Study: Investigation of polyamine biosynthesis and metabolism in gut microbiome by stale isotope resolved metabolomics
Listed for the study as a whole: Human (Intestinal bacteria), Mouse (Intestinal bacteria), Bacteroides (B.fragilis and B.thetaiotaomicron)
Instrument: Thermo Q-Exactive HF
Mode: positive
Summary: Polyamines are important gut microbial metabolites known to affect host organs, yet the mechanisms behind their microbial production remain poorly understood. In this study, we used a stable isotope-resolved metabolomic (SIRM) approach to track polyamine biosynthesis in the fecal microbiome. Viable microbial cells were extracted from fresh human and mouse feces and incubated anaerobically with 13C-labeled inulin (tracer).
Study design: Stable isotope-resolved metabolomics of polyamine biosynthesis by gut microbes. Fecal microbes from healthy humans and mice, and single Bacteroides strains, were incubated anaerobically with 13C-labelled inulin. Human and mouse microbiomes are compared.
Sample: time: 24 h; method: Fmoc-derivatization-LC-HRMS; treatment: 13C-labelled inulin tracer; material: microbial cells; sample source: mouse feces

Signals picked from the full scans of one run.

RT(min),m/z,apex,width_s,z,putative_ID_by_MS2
8.98,148.0602,4.4e6,7,1,
9.00,89.0602,3.6e6,8,-,
9.02,101.0600,5.4e6,14,-,
9.03,104.0709,3.8e6,2,-,
9.05,181.0645,9.6e6,7,1,
9.10,101.0600,4.9e6,4,1,
9.11,356.1317,2.5e7,7,1,
9.13,355.1283,1.2e8,7,-,
9.13,360.0835,1.4e7,4,1,
9.14,99.0808,6.8e6,68,1,
9.20,130.1590,3.4e8,45,-,C8H20N+
9.22,101.0600,5.3e6,5,-,
9.31,101.0600,5.4e6,4,-,
9.34,225.0906,8.3e6,6,1,C15H13O2+
9.35,120.0809,4.4e6,2,-,C8H10N+
9.37,120.0809,6.2e6,1,-,C8H10N+
9.39,166.0861,8.6e6,6,1,Phenylalanine; C9H11NO2 [M+H]+
9.39,120.0809,6.9e6,2,1,C8H10N+
9.40,130.1590,3.5e8,5,-,C8H20N+
9.44,376.1513,1.6e7,6,1,
9.44,176.0916,8.1e6,7,-,C7H14NO4+
9.44,130.0865,4.9e6,7,-,
9.45,179.0853,7.4e7,8,1,
9.46,132.1017,3.2e7,7,-,
9.46,354.1694,2.1e7,7,1,C21H24NO4+
9.46,86.0969,5.5e6,3,-,
9.46,371.1960,5.1e6,7,-,
9.51,101.0600,4.9e6,9,-,
9.63,101.0600,4.8e6,9,-,
9.76,306.2422,4.6e6,7,1,C19H32NO2+
9.77,130.1590,3.8e8,24,-,C8H20N+
9.81,101.0600,4.6e6,3,-,
9.86,130.1590,3.8e8,4,-,C8H20N+
9.92,130.1590,3.8e8,4,1,C8H20N+
10.00,101.0600,4.6e6,9,-,
10.02,130.1590,3.9e8,6,-,C8H20N+
10.06,130.1590,3.9e8,2,-,C8H20N+
10.07,101.0600,4.9e6,10,-,
10.11,130.1590,4.0e8,4,-,
10.12,131.1623,3.5e7,2,1,
